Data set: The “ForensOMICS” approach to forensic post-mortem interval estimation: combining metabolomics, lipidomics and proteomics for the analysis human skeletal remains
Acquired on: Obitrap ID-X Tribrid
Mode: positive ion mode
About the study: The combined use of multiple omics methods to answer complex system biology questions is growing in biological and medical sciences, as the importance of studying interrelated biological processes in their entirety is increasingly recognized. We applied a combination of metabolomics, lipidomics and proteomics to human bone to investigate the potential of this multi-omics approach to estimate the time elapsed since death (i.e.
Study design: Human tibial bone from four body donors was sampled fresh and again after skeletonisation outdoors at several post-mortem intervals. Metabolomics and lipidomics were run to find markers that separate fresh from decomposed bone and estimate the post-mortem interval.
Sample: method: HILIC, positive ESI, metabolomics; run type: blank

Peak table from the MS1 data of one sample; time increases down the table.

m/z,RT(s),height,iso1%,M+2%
888.109,131,3.7e4,-,-
420.405,132,4.7e4,-,-
275.110,132,3.8e4,-,-
317.258,132,8.1e4,-,-
469.862,132,6.2e4,-,-
656.452,132,4.0e4,-,-
329.316,133,1.2e5,-,-
710.492,133,3.2e4,-,-
414.322,134,5.9e4,-,-
386.239,134,2.7e4,-,-
800.560,134,9.1e4,-,-
745.586,134,4.8e4,-,-
924.641,134,4.7e4,-,-
229.104,134,4.3e4,-,-
284.206,134,3.8e4,-,-
245.136,134,3.5e4,-,-
132.102,134,2.6e4,-,-
235.169,134,2.4e4,-,-
173.458,135,1.6e5,-,-
525.288,135,1.4e5,-,-
636.780,135,1.3e5,-,-
901.624,135,1.2e5,-,-
569.313,135,1.0e5,-,-
597.750,135,8.9e4,-,-
637.113,135,7.1e4,-,-
613.340,135,6.2e4,-,-
497.236,135,6.2e4,-,-
504.338,135,6.1e4,-,-
859.103,135,5.5e4,-,-
392.374,135,4.8e4,-,-
909.621,135,4.5e4,102,-
453.210,135,4.3e4,-,-
700.426,135,4.2e4,-,-
727.526,135,4.1e4,-,-
375.347,135,4.1e4,-,-
744.452,135,4.0e4,-,-
779.048,135,3.8e4,-,-
597.512,135,3.7e4,-,-
553.486,135,3.5e4,-,-
950.725,135,3.5e4,-,-
666.972,135,3.5e4,-,-
569.481,135,2.9e4,-,-
862.672,135,2.6e4,-,-
319.284,135,2.6e4,-,-
481.261,136,1.3e5,-,-
757.035,136,4.7e4,-,-
584.473,136,4.4e4,-,-
459.281,136,4.3e4,-,-
600.431,136,4.0e4,-,-
422.384,136,3.7e4,-,-
672.409,136,3.2e4,-,-
646.970,136,6.9e4,-,-
123.055,136,3.2e4,-,-
296.170,137,1.1e5,-,-
837.089,137,7.4e4,-,-
240.150,137,7.3e4,-,-
227.211,137,6.6e4,-,-
270.217,137,6.2e4,-,-
598.419,137,5.9e4,-,-
627.101,137,5.7e4,-,-
692.405,137,4.9e4,-,-
736.432,137,4.7e4,-,-
333.300,137,4.7e4,-,-
651.789,137,4.6e4,-,-
228.268,137,4.5e4,-,-
289.237,137,4.1e4,-,-
521.828,137,3.4e4,-,-
144.174,137,3.3e4,-,-
931.634,137,2.9e4,-,-
219.122,137,2.9e4,-,-
103.955,137,2.6e4,-,-
340.196,137,2.3e4,-,-
437.236,137,1.6e5,-,-
415.254,137,1.4e5,-,-
114.066,137,1.2e5,-,-
708.511,137,9.0e4,49,-
612.425,137,8.2e4,109,-
554.393,137,6.7e4,-,-
946.152,137,6.7e4,-,-
460.312,137,5.7e4,-,-
844.585,137,5.2e4,-,-
416.285,137,5.0e4,-,-
543.340,137,4.3e4,-,-
705.513,137,4.2e4,-,-
639.473,137,4.1e4,-,-
201.240,137,4.0e4,-,-
158.964,137,3.4e4,-,-
430.264,137,3.1e4,-,-
628.384,137,3.1e4,-,-
565.566,137,3.0e4,-,-
409.184,137,3.0e4,-,-
164.920,137,3.0e4,-,-
160.169,138,2.1e5,-,-
274.274,138,1.5e5,28,-
666.468,138,7.7e4,-,-
350.326,138,4.0e4,-,-
227.127,138,3.5e4,-,-
290.268,138,3.4e4,-,-
277.127,138,3.3e4,-,-
279.101,138,2.9e4,-,-
279.231,138,2.8e4,-,-
648.380,139,4.4e4,-,-
622.946,140,2.4e4,-,-
710.494,141,2.5e4,-,-
301.285,141,8.4e4,-,-
139.988,141,2.3e4,-,-
172.097,142,9.6e4,-,-
519.042,142,8.0e4,-,-
277.191,142,6.9e4,-,-
238.165,142,6.3e4,-,-
608.097,142,5.8e4,-,-
560.327,142,5.5e4,-,-
604.353,142,5.1e4,-,-
556.405,142,4.0e4,-,-
558.917,142,3.9e4,-,-
138.066,142,3.1e4,-,-
496.877,142,3.1e4,-,-
488.307,142,3.0e4,-,-
661.487,142,3.0e4,-,-
170.096,142,3.0e4,-,-
609.436,142,2.9e4,-,-
771.552,142,2.9e4,-,-
171.138,142,2.9e4,-,-
656.401,142,2.9e4,-,-
391.285,142,2.7e4,-,-
612.374,142,2.6e4,-,-
130.162,143,8.1e4,-,-
372.260,143,5.1e4,-,-
256.263,143,2.9e4,-,-
349.183,143,1.9e5,-,-
328.233,143,1.4e5,-,-
231.120,143,5.6e4,-,-
792.605,143,2.6e4,-,-
284.178,144,1.6e5,-,-
627.436,144,6.1e4,-,-
583.744,144,5.3e4,-,-
534.720,144,3.9e4,-,-
565.854,144,2.7e4,-,-
525.043,144,4.7e4,-,-
519.376,144,4.5e4,-,-
684.202,144,3.1e4,-,-
235.180,145,6.2e4,-,-
204.138,145,3.3e4,-,-
587.366,145,3.2e4,-,-
754.524,145,3.0e4,-,-
509.460,145,2.9e4,-,-
622.773,145,2.8e4,-,-
187.094,146,6.1e4,-,-
490.286,146,3.9e4,-,-
285.210,146,3.6e4,-,-
275.110,146,3.3e4,-,-
506.895,146,2.8e4,-,-
469.295,146,2.7e4,-,-
658.476,146,2.4e4,-,-
573.358,146,2.4e4,-,-
499.314,146,4.3e4,-,-
231.084,146,4.1e4,-,-
295.226,146,3.9e4,-,-
363.311,146,3.8e4,-,-
223.117,146,3.5e4,-,-
446.260,146,2.9e4,-,-
156.138,146,2.3e4,-,-
246.242,147,5.0e4,-,-
212.156,147,2.8e4,-,-
198.127,147,9.9e4,-,-
862.672,148,3.1e4,-,-
175.096,148,5.1e4,-,-
613.508,148,3.1e4,-,-
254.159,148,2.9e4,-,-
558.916,148,2.9e4,-,-
317.258,148,2.7e4,-,-
272.258,149,7.8e4,-,-
357.347,149,5.6e4,-,-
385.379,149,5.6e4,-,-
177.102,149,4.8e4,-,-
484.380,149,4.7e4,-,-
587.868,149,4.0e4,-,-
427.378,149,3.5e4,-,-
628.194,149,3.1e4,-,-
146.100,149,2.9e4,-,-
658.509,149,2.9e4,-,-
171.138,149,2.7e4,-,-
440.322,149,2.7e4,-,-
195.111,150,6.7e4,-,-
521.772,150,5.2e4,-,-
641.777,150,4.2e4,144,-
695.147,150,3.3e4,-,-
402.234,150,2.9e4,-,-
805.491,150,2.3e4,-,-
539.383,150,1.5e5,-,-
858.601,150,1.4e5,-,-
437.236,150,1.3e5,-,-
262.134,150,1.1e5,-,-
583.410,150,9.3e4,-,-
329.316,150,8.5e4,-,-
277.104,150,8.4e4,-,-
793.063,150,8.3e4,-,-
729.591,150,8.3e4,-,-
722.509,150,8.3e4,-,-
866.097,150,7.7e4,-,-
474.291,150,6.8e4,-,-
514.390,150,6.8e4,-,-
713.009,150,6.7e4,-,-
390.260,150,6.7e4,-,-
945.650,150,6.6e4,-,-
483.408,150,6.0e4,-,-
399.358,150,6.0e4,-,-
518.316,150,6.0e4,-,-
709.444,150,5.3e4,-,-
365.158,150,5.2e4,-,-
644.458,150,5.2e4,-,-
701.560,150,4.8e4,-,-
321.131,150,4.8e4,-,-
580.930,150,4.6e4,-,-
724.515,150,4.5e4,-,-
562.343,150,4.0e4,-,-
710.494,150,4.0e4,-,-
342.212,150,4.0e4,-,-
528.907,150,3.9e4,-,-
386.239,150,3.8e4,-,-
582.037,150,3.7e4,-,-
950.725,150,3.7e4,-,-
658.475,150,3.4e4,-,-
595.448,150,3.1e4,-,-
338.341,150,2.7e4,-,-
653.413,151,9.8e4,-,-
415.254,151,8.6e4,-,-
173.459,151,7.7e4,-,-
481.262,151,7.5e4,-,-
419.316,151,7.2e4,-,-
567.362,151,4.5e4,-,-
493.650,151,2.5e4,-,-
382.280,151,2.3e4,-,-
663.453,151,8.0e4,-,-
251.000,151,5.5e4,-,-
290.269,152,1.0e5,-,-
107.070,152,8.4e4,-,-
379.249,152,7.2e4,-,-
753.471,152,3.9e4,-,-
416.285,152,3.1e4,-,-
696.437,153,2.1e5,43,-
445.288,153,1.9e5,31,-
489.314,153,1.8e5,-,-
233.078,153,1.7e5,-,-
401.262,153,1.7e5,-,-
328.233,153,1.5e5,-,-
740.463,153,1.4e5,28,-
301.285,153,9.3e4,-,-
372.259,153,8.1e4,-,-
539.718,153,8.0e4,-,-
865.595,153,8.0e4,55,-
370.736,153,7.8e4,-,-
274.274,153,7.5e4,-,-
784.489,153,7.2e4,-,-
155.154,153,7.2e4,-,-
306.160,153,7.1e4,-,-
187.126,153,6.9e4,-,-
888.110,153,6.7e4,-,-
174.112,153,6.6e4,-,-
564.071,153,6.1e4,-,-
467.803,153,5.8e4,-,-
297.202,153,4.8e4,-,-
906.698,153,4.1e4,-,-
172.152,153,4.0e4,-,-
219.174,153,4.0e4,-,-
656.400,153,3.5e4,-,-
450.415,153,3.4e4,-,-
423.275,153,1.2e5,68,-
425.311,153,8.5e4,-,-
377.326,153,7.6e4,-,-
828.514,153,6.8e4,-,-
392.749,153,6.3e4,-,-
569.068,153,5.9e4,-,-
968.165,153,4.7e4,-,-
779.048,153,4.2e4,-,-
414.761,153,4.2e4,-,-
657.534,153,4.0e4,-,-
401.764,153,4.0e4,-,-
179.064,153,3.5e4,-,-
279.231,153,3.4e4,-,-
710.997,153,3.3e4,-,-
453.325,153,3.2e4,-,-
893.544,153,3.0e4,-,-
453.785,154,1.4e5,-,-
492.816,154,1.3e5,-,-
469.862,154,5.8e4,-,-
519.376,154,4.9e4,-,-
683.501,154,4.9e4,-,-
613.094,154,4.5e4,-,-
511.327,155,1.4e5,-,-
182.190,155,1.0e5,-,-
666.130,155,7.2e4,-,-
604.353,155,6.2e4,-,-
648.380,155,4.1e4,-,-
228.268,155,4.0e4,-,-
282.191,155,3.8e4,-,-
587.366,155,3.7e4,-,-
252.997,155,3.7e4,-,-
744.452,155,3.5e4,-,-
122.060,155,2.7e4,-,-
130.086,155,2.5e4,-,-
131.165,155,2.4e4,-,-
143.081,155,4.8e4,-,-
350.327,156,4.4e4,-,-
909.622,156,4.4e4,-,-
319.283,156,3.2e4,-,-
490.286,156,3.0e4,-,-
124.039,156,2.9e4,-,-
658.510,156,2.9e4,-,-
761.466,156,2.6e4,-,-
130.163,156,2.3e4,-,-
680.805,157,5.8e4,-,-
139.988,157,4.6e4,-,-
289.237,157,4.3e4,-,-
788.478,157,4.0e4,-,-
560.327,157,3.9e4,-,-
702.213,157,3.5e4,-,-
138.066,157,2.4e4,-,-
371.327,157,9.5e4,28,-
189.052,157,5.5e4,-,-
198.127,157,5.0e4,-,-
371.299,157,2.6e4,-,-
212.118,158,1.0e5,-,-
608.097,158,5.6e4,-,-
204.138,158,3.3e4,-,-
168.123,158,3.2e4,-,-
622.946,158,3.1e4,-,-
434.286,158,2.9e4,-,-
466.931,158,2.9e4,-,-
212.155,158,2.5e4,-,-
639.474,160,2.3e4,-,-
598.419,161,4.8e4,-,-
727.526,161,3.3e4,-,-
123.055,161,3.2e4,-,-
519.377,161,3.6e4,-,-
126.055,162,1.7e5,-,-
170.970,162,1.7e5,-,-
318.950,162,1.2e5,-,-
622.773,162,4.5e4,-,-
859.102,162,4.5e4,-,-
664.457,162,4.4e4,-,-
908.553,162,3.6e4,-,-
658.478,162,3.4e4,-,-
695.485,162,3.3e4,-,-
496.304,162,3.0e4,-,-
658.510,162,2.8e4,-,-
881.116,162,2.7e4,-,-
554.728,162,2.6e4,-,-
139.123,162,9.3e4,-,-
303.202,162,6.4e4,-,-
683.500,162,3.5e4,-,-
422.384,162,2.5e4,-,-
227.175,164,8.1e4,-,-
227.139,164,4.9e4,-,-
167.106,164,3.9e4,-,-
540.330,164,3.7e4,-,-
556.405,164,2.8e4,-,-
219.174,164,2.7e4,-,-
509.328,164,2.4e4,-,-
372.260,165,2.6e4,-,-
595.588,165,2.4e4,-,-
354.285,165,3.9e4,-,-
910.124,165,3.2e4,-,-
994.751,165,3.2e4,-,-
392.374,165,3.0e4,-,-
749.540,165,2.9e4,-,-
385.379,166,4.0e4,-,-
513.321,166,3.5e4,-,-
651.789,167,6.9e4,-,-
627.101,167,5.2e4,-,-
757.035,167,3.8e4,-,-
217.154,167,3.6e4,-,-
484.381,167,3.6e4,-,-
688.485,167,3.2e4,-,-
565.566,167,2.6e4,-,-
967.664,167,2.3e4,-,-
741.466,168,2.7e4,-,-
204.123,168,1.3e5,-,-
257.222,168,4.8e4,-,-
779.048,168,4.5e4,-,-
701.560,168,4.1e4,-,-
700.427,168,3.8e4,-,-
744.452,168,3.8e4,-,-
771.552,168,3.7e4,-,-
453.416,168,3.7e4,-,-
950.726,168,3.4e4,-,-
710.496,168,3.3e4,-,-
727.527,168,3.2e4,-,-
573.357,168,3.2e4,-,-
402.234,168,2.7e4,-,-
558.917,168,2.6e4,-,-
499.314,170,2.8e4,-,-
173.457,170,1.2e5,-,-
584.473,170,4.2e4,-,-
223.117,170,2.3e4,-,-
478.975,171,1.6e5,-,-
709.946,171,1.6e5,-,-
721.506,171,1.3e5,-,-
401.764,171,6.6e4,-,-
543.340,171,4.3e4,66,-
